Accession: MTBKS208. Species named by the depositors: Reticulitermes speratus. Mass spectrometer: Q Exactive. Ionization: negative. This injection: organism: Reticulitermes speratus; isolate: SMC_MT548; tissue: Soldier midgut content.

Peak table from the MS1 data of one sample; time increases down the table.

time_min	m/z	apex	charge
11.38	451.291	1.3e4	-
11.38	572.789	1.3e4	-
11.38	260.983	1.3e4	-
11.41	394.840	1.7e4	-
11.44	557.814	1.6e4	-
11.44	336.879	1.4e4	-
11.46	290.010	2.0e4	-
11.46	374.895	1.3e4	-
11.46	331.862	1.3e4	-
11.46	427.857	1.2e4	-
11.50	226.927	2.0e4	-
11.50	478.816	1.9e4	-
11.50	417.285	1.5e4	-
11.50	431.878	1.5e4	-
11.52	233.946	3.4e4	-
11.52	724.910	2.7e4	-
11.52	361.889	2.6e4	-
11.52	353.855	2.3e4	-
11.52	383.880	2.0e4	-
11.52	338.874	1.8e4	-
11.52	241.946	1.7e4	-
11.52	359.898	1.7e4	-
11.52	489.828	1.5e4	-
11.52	434.893	1.4e4	-
11.52	377.867	1.4e4	-
11.52	381.858	1.3e4	-
11.54	794.894	2.2e4	-
11.54	308.907	1.2e4	-
11.58	700.908	2.4e4	-
11.58	480.989	2.0e4	-
11.58	457.835	1.5e4	-
11.58	295.915	1.4e4	-
11.58	416.831	1.3e4	-
11.58	377.908	1.3e4	-
11.58	257.913	1.3e4	-
11.61	330.899	2.0e4	-
11.61	343.124	1.8e4	-
11.61	337.952	1.7e4	-
11.61	412.851	1.6e4	-
11.64	458.860	3.1e4	-
11.64	334.915	1.6e4	-
11.64	564.329	1.4e4	-
11.64	305.917	1.3e4	-
11.66	369.860	2.8e4	-
11.66	406.846	2.2e4	-
11.66	385.834	2.0e4	-
11.66	533.806	1.5e4	-
11.66	325.853	1.5e4	-
11.66	295.043	1.4e4	-
11.69	380.900	2.0e4	-
11.69	383.880	2.0e4	-
11.69	231.006	1.5e4	-
11.72	597.303	3.2e4	-
11.72	473.840	1.7e4	-
11.72	430.884	1.6e4	-
11.72	348.843	1.4e4	-
11.72	304.958	1.4e4	-
11.72	342.854	1.2e4	-
11.74	254.939	1.9e4	-
11.74	534.804	1.8e4	-
11.74	354.957	1.6e4	-
11.74	249.984	1.5e4	-
11.74	445.831	1.3e4	-
11.74	350.923	1.3e4	-
11.74	475.808	1.3e4	-
11.74	411.839	1.3e4	-
11.77	332.870	3.0e4	-
11.77	450.844	2.0e4	-
11.77	500.278	1.5e4	-
11.80	431.291	2.7e4	-
11.80	281.003	1.8e4	-
11.80	521.844	1.8e4	-
11.80	427.857	1.7e4	-
11.82	389.908	1.5e4	-
11.82	492.805	1.4e4	-
11.85	540.820	2.6e4	-
11.85	326.852	2.1e4	-
11.85	521.774	2.1e4	-
11.85	414.877	1.8e4	-
11.85	444.887	1.6e4	-
11.85	466.816	1.6e4	-
11.85	366.886	1.4e4	-
11.85	250.907	1.3e4	-
11.87	264.882	3.1e4	-
11.90	437.847	1.8e4	-
11.90	408.894	1.2e4	-
11.94	417.192	2.8e4	-
11.94	475.848	2.8e4	-
11.94	414.911	1.5e4	-
11.94	572.788	1.5e4	-
11.94	290.010	1.4e4	-
11.97	337.862	2.3e4	-
11.97	472.904	1.4e4	-
11.97	343.893	1.3e4	-
11.99	596.260	3.0e4	-
11.99	358.819	1.9e4	-
11.99	315.050	1.4e4	-
12.02	277.144	1.5e4	-
12.02	236.929	1.3e4	-
12.02	393.830	1.3e4	-
